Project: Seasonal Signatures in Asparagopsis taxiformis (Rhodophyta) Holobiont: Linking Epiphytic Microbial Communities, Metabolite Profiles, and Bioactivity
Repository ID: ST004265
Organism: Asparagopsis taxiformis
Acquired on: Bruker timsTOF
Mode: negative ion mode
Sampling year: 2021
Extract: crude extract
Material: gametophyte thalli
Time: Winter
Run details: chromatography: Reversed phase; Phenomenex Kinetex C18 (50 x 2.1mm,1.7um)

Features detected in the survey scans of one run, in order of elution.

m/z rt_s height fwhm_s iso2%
354.990 33 1.4e4 9 -
401.784 33 1.3e4 11 -
399.786 33 1.1e4 11 -
208.912 33 7.1e3 13 -
438.991 33 6.7e3 11 -
477.097 33 6.7e3 7 -
335.084 34 4.4e4 11 17
343.038 34 4.1e4 12 32
334.726 34 3.8e4 7 -
332.728 34 3.7e4 7 -
222.929 34 2.9e4 13 13
364.940 34 1.2e4 13 25
236.908 34 1.1e4 13 -
238.906 34 1.1e4 9 -
362.943 34 8.8e3 11 -
355.877 34 8.0e3 11 -
202.836 34 7.7e3 17 -
134.986 34 6.4e3 16 -
201.026 36 4.0e5 15 15
228.814 36 5.1e4 9 -
230.811 36 5.0e4 11 -
187.010 36 4.7e4 14 16
159.015 36 2.7e4 14 -
356.874 36 2.4e4 11 53
354.876 36 1.9e4 11 -
157.036 36 1.9e4 18 20
359.015 36 1.7e4 15 21
329.022 36 1.1e4 12 34
400.823 36 9.4e3 12 -
211.883 36 8.9e3 13 -
402.821 36 6.5e3 11 -
126.905 38 9.9e5 44 -
380.714 38 3.9e5 20 -
217.003 38 1.2e5 20 -
143.020 38 2.0e4 15 16
202.988 38 1.7e4 14 -
200.838 38 1.6e4 17 -
318.932 38 1.1e4 9 -
301.027 38 9.8e3 11 -
447.772 38 6.5e3 12 -
174.993 40 1.9e4 18 -
198.840 40 8.7e3 17 -
168.946 46 3.4e5 18 68
172.941 46 3.8e4 29 -
390.662 46 7.3e3 18 -
214.894 49 3.1e4 18 28
109.933 49 6.8e3 18 -
309.824 49 6.7e3 19 -
276.800 51 1.4e5 157 -
212.896 51 2.3e4 20 -
271.844 53 7.6e3 26 -
438.650 55 4.1e4 124 -
440.645 55 1.5e4 126 -
436.649 55 1.4e4 103 -
254.817 55 6.2e3 25 -
258.844 56 6.5e3 47 -
158.918 90 6.2e4 43 100
162.912 91 2.2e4 43 -
122.941 92 6.3e3 38 -
188.906 107 1.4e4 165 -
563.554 121 1.5e4 111 -
226.831 168 1.2e4 165 -
312.823 179 1.7e4 48 -
248.815 186 7.4e3 99 -
380.714 190 1.6e5 66 -
194.876 223 8.2e3 30 -
146.949 233 1.1e4 41 -
328.723 233 6.8e3 42 -
182.825 235 7.3e3 162 -
238.826 250 1.9e4 20 -
240.823 251 1.3e4 19 -
116.893 251 7.1e3 20 -
236.828 253 9.6e3 20 -
284.773 273 1.2e4 31 -
282.776 273 1.1e4 36 -
304.932 281 6.1e3 11 -
426.751 283 2.7e4 9 49
424.753 283 1.4e4 9 -
242.176 288 7.6e3 11 -
112.988 289 4.0e4 20 -
366.747 289 8.8e3 20 -
364.749 290 8.8e3 19 -
292.765 290 6.1e3 19 -
430.829 296 2.5e4 11 -
238.885 304 1.7e4 42 -
286.740 306 1.9e4 23 -
546.556 306 1.4e4 8 -
544.558 306 1.4e4 8 -
490.646 306 1.2e4 11 -
302.789 306 1.1e4 8 -
492.644 306 1.0e4 12 -
418.661 306 8.8e3 26 -
304.787 306 8.6e3 7 -
460.634 307 1.0e4 10 -
284.742 307 9.8e3 23 -
288.738 307 9.4e3 18 -
420.659 307 9.2e3 26 -
458.637 307 8.1e3 8 -
462.633 307 7.8e3 10 -
414.723 312 8.5e4 9 49
412.726 312 7.6e4 9 -
252.752 312 2.3e4 27 -
410.728 312 2.2e4 9 -
346.739 312 2.0e4 8 -
348.737 312 1.8e4 8 -
248.756 312 8.4e3 21 -
254.750 312 7.7e3 20 -
158.949 312 7.4e3 8 -
418.719 312 7.3e3 9 -
358.747 312 6.3e3 8 -
344.741 312 6.2e3 9 -
360.744 312 6.2e3 5 -
350.735 312 6.0e3 8 -
404.695 315 1.2e5 9 62
239.078 315 1.6e4 34 8
402.697 317 9.1e4 9 -
458.673 317 8.4e4 8 65
456.675 317 5.6e4 8 -
504.577 317 2.6e4 10 -
400.699 317 2.5e4 9 -
502.578 317 2.5e4 10 -
250.754 317 2.3e4 34 -
408.690 317 2.3e4 9 -
462.669 317 1.4e4 8 -
322.771 317 1.4e4 9 -
454.677 317 1.3e4 8 -
500.580 317 1.2e4 10 -
506.575 317 1.2e4 10 -
324.768 317 1.1e4 9 -
394.725 318 3.6e4 8 -
392.727 318 1.8e4 8 -
396.723 318 1.8e4 8 -
448.644 322 2.6e6 8 81
446.646 322 1.4e6 8 -
452.640 322 7.2e5 8 14
444.649 322 3.5e5 8 -
368.718 322 1.8e5 8 46
366.720 322 1.5e5 8 -
364.722 322 4.5e4 8 -
288.810 322 2.9e4 8 -
290.808 322 2.0e4 10 -
286.812 322 1.6e4 10 -
372.714 322 1.3e4 10 -
286.795 322 9.1e3 10 -
288.793 322 6.0e3 10 -
418.200 325 4.2e4 9 -
504.662 326 2.9e4 7 -
506.660 326 2.7e4 7 -
127.004 326 1.5e4 7 -
502.664 326 9.4e3 7 -
157.124 328 1.2e4 7 -
508.658 328 9.2e3 7 -
496.630 328 8.6e3 7 -
293.176 329 7.8e4 6 -
236.106 329 2.9e4 6 -
221.155 329 1.8e4 6 -
164.072 331 7.9e3 8 -
492.594 333 3.7e4 6 -
494.592 333 3.6e4 5 -
496.590 333 1.7e4 6 -
490.596 333 1.7e4 6 -
330.721 333 7.2e3 117 -
642.509 335 6.2e3 9 -
496.631 341 2.0e4 7 -
494.633 341 1.7e4 7 -
498.629 341 1.1e4 7 -
540.580 346 4.8e5 7 61
538.582 346 3.2e5 7 -
536.584 346 7.7e4 7 -
544.576 346 6.9e4 7 -
458.656 346 1.7e4 7 -
460.654 346 1.6e4 7 -
328.723 349 1.4e4 119 -
116.929 351 6.3e3 131 -
326.725 354 1.3e4 119 -
188.940 357 9.0e3 153 -
530.591 361 3.3e4 8 -
528.594 361 2.4e4 8 -
532.589 361 2.2e4 8 -
322.771 361 1.6e4 8 -
324.768 361 1.6e4 8 -
320.773 361 6.9e3 8 -
526.595 361 6.8e3 8 -
534.586 363 6.8e3 8 -
574.541 365 8.0e5 7 79
572.544 365 4.6e5 7 -
368.718 365 2.4e5 7 47
578.537 365 2.4e5 7 13
366.720 365 2.0e5 7 -
570.546 365 1.1e5 7 -
528.553 365 9.0e4 7 63
526.555 365 8.1e4 7 -
286.740 365 6.1e4 9 -
364.722 365 5.8e4 7 -
414.707 365 5.0e4 7 -
286.794 365 4.7e4 7 -
524.557 365 3.8e4 9 -
288.792 365 3.5e4 9 -
284.742 365 3.4e4 9 -
416.704 365 3.3e4 9 -
288.738 365 3.0e4 10 -
412.709 365 2.2e4 7 -
372.714 365 2.1e4 10 -
284.797 365 2.1e4 9 -
532.549 365 1.6e4 9 -
447.637 365 8.3e3 9 -
208.883 365 8.1e3 9 -
332.742 365 7.8e3 11 -
522.560 365 7.8e3 7 -
418.702 365 7.5e3 9 -
206.886 365 6.9e3 7 -
449.635 365 6.9e3 7 -
445.639 365 6.3e3 7 -
330.744 367 7.0e3 11 -
412.668 370 7.9e4 7 -
410.670 370 5.6e4 7 -
414.666 370 4.8e4 7 -
408.672 370 1.5e4 7 -
416.664 370 1.3e4 7 -
274.794 372 2.5e4 7 -
272.796 372 1.2e4 5 -
572.503 374 1.7e6 7 72
570.505 374 1.4e6 7 -
318.744 374 8.0e5 7 99
568.507 374 5.5e5 7 -
576.499 374 4.8e5 7 16
316.746 374 2.8e5 7 -
322.740 374 2.5e5 7 -
250.754 374 1.2e5 7 -
252.752 374 1.1e5 7 -
566.508 374 8.9e4 7 -
240.833 374 4.6e4 9 -
248.756 374 4.3e4 7 -
254.750 374 3.7e4 7 -
1167.993 374 3.1e4 7 -
1165.995 374 2.9e4 7 -
1169.991 374 2.8e4 7 -
238.835 374 2.7e4 7 -
242.831 374 2.4e4 9 -
1163.997 374 1.9e4 7 -
1171.989 374 1.6e4 7 -
304.747 374 7.2e3 7 -
302.749 374 7.1e3 7 -
674.411 374 6.7e3 9 -
618.491 377 5.7e4 8 99
616.493 377 3.1e4 8 -
622.487 377 2.9e4 8 -
235.122 377 1.3e4 6 -
494.592 377 1.2e4 9 -
492.594 377 1.1e4 10 -
221.155 377 1.0e4 6 -
614.495 377 9.4e3 11 -
496.590 377 6.0e3 8 -
664.595 381 6.0e3 5 -
666.593 382 1.3e4 5 -
668.591 382 1.2e4 6 -
670.589 382 6.1e3 6 -
124.924 396 5.0e4 7 -
126.922 396 4.5e4 7 -
138.940 396 3.5e4 7 -
140.938 396 3.4e4 7 -
432.694 396 1.6e4 7 -
446.709 396 1.5e4 7 -
386.689 396 1.4e4 7 -
434.692 396 1.1e4 7 -
448.708 396 1.1e4 7 -
384.690 396 1.0e4 7 -
430.696 396 1.0e4 7 -
388.687 396 9.6e3 7 -
444.711 396 9.2e3 7 -
445.187 399 7.0e4 6 5
297.153 399 6.1e4 8 6
265.108 399 8.7e3 6 -
431.171 399 6.2e3 6 -
230.872 399 6.1e3 13 -
265.148 401 4.0e4 6 -
160.843 401 2.2e4 101 -
158.845 401 1.1e4 101 -
334.206 401 6.8e3 7 -
238.754 402 2.9e4 7 -
240.752 402 2.7e4 8 -
162.841 402 1.3e4 94 -
236.756 402 1.0e4 7 -
242.750 402 1.0e4 7 -
424.668 402 8.2e3 6 -
216.833 402 7.5e3 49 -
269.212 408 1.7e4 6 -
269.133 409 2.9e4 8 -
372.673 410 6.1e3 72 -
374.711 413 3.4e4 47 69
704.917 413 6.4e3 12 -
311.169 415 1.9e5 9 5
270.141 415 6.6e4 7 -
351.161 415 9.0e3 9 -
271.140 415 7.8e3 7 -
541.287 415 6.8e3 7 -
309.174 418 4.2e4 7 -
601.787 418 1.6e4 7 -
599.788 418 1.2e4 7 -
603.785 418 1.1e4 7 -
293.213 418 6.8e3 8 -
481.257 419 4.2e4 7 -
555.284 421 3.0e5 7 8
577.267 421 1.8e4 7 -
750.904 421 7.2e3 13 37
599.248 421 7.0e3 8 -
297.244 423 6.3e3 14 -
344.828 423 6.0e3 7 -
277.149 425 8.9e4 10 -
483.273 425 4.8e4 7 -
199.170 425 4.6e4 7 -
278.148 425 1.0e4 10 -
353.200 426 2.6e4 6 -
243.844 426 9.0e3 40 -
674.468 426 8.3e3 24 -
332.728 428 2.7e4 25 -
334.726 428 2.4e4 26 -
672.470 428 8.8e3 24 -
531.317 428 6.6e3 6 -
325.184 429 2.1e5 7 5
380.714 429 8.6e4 28 -
466.647 429 4.5e4 22 46
418.661 429 3.5e4 28 -
420.659 429 3.3e4 29 36
464.649 429 2.2e4 22 -
416.663 429 1.4e4 28 -
720.456 429 9.1e3 22 -
365.176 429 9.1e3 8 -
397.227 430 1.4e4 6 -
362.237 432 1.4e4 5 -
284.157 432 1.0e4 11 -
605.354 432 7.5e3 5 -
293.179 433 3.6e4 7 -
441.253 433 8.1e3 6 -
242.790 434 1.1e4 9 -
240.792 434 8.9e3 10 -
326.270 436 1.5e4 7 -
422.905 436 6.2e3 7 -
295.228 437 6.5e3 12 -
653.321 438 8.4e3 6 -
249.187 438 7.1e3 5 -
114.926 443 1.7e4 6 -
653.376 443 1.7e4 7 -
372.944 443 1.6e4 6 -
713.397 443 1.4e4 7 -
371.945 443 1.2e4 7 -
373.942 443 1.0e4 7 -
630.960 443 7.1e3 7 -
628.963 443 6.4e3 6 -
339.201 444 1.4e5 8 6
379.193 444 6.3e3 8 -
598.996 446 1.3e4 5 -
600.993 446 9.8e3 5 -
734.911 446 9.5e3 12 -
688.922 446 8.2e3 11 31
225.186 446 7.7e3 8 -
686.925 446 6.4e3 11 -
596.998 446 6.1e3 5 -
337.206 449 3.5e4 5 -
606.998 449 3.1e4 12 33
276.800 449 7.3e3 13 -
583.316 449 6.2e3 6 -
515.407 452 1.1e4 6 -
213.186 453 1.1e4 6 -
354.301 453 9.4e3 6 -
340.286 453 6.2e3 8 -
719.369 455 1.6e4 8 15
297.244 456 1.8e4 11 -
569.622 456 1.8e4 19 -
381.232 457 2.4e4 6 -
473.283 458 1.3e4 6 -
425.258 462 1.3e4 6 -
251.202 464 2.9e4 8 -
768.871 466 4.5e4 8 71
288.779 466 3.1e4 14 -
368.317 466 1.7e4 7 -
896.783 466 1.3e4 9 64
290.776 466 1.0e4 16 -
515.063 466 8.7e3 8 -
517.060 466 6.1e3 8 -
850.795 466 6.0e3 8 -
609.014 468 1.6e4 9 35
299.260 471 1.0e4 7 -
233.155 473 6.4e3 7 -
239.202 474 1.4e4 7 -
394.333 474 9.0e3 6 -
255.233 479 6.2e4 10 5
301.218 481 5.6e4 7 -
491.322 481 4.8e4 6 -
551.344 481 4.3e4 6 7
537.328 481 1.3e4 6 -
227.202 482 2.8e6 6 1
557.497 482 1.2e4 6 -
253.217 484 6.4e4 7 -
347.060 486 1.5e4 5 -
277.218 488 3.3e4 7 -
871.488 489 9.3e3 7 18
449.222 490 8.3e3 6 -
666.060 493 8.7e3 7 -
253.218 497 6.7e5 8 -
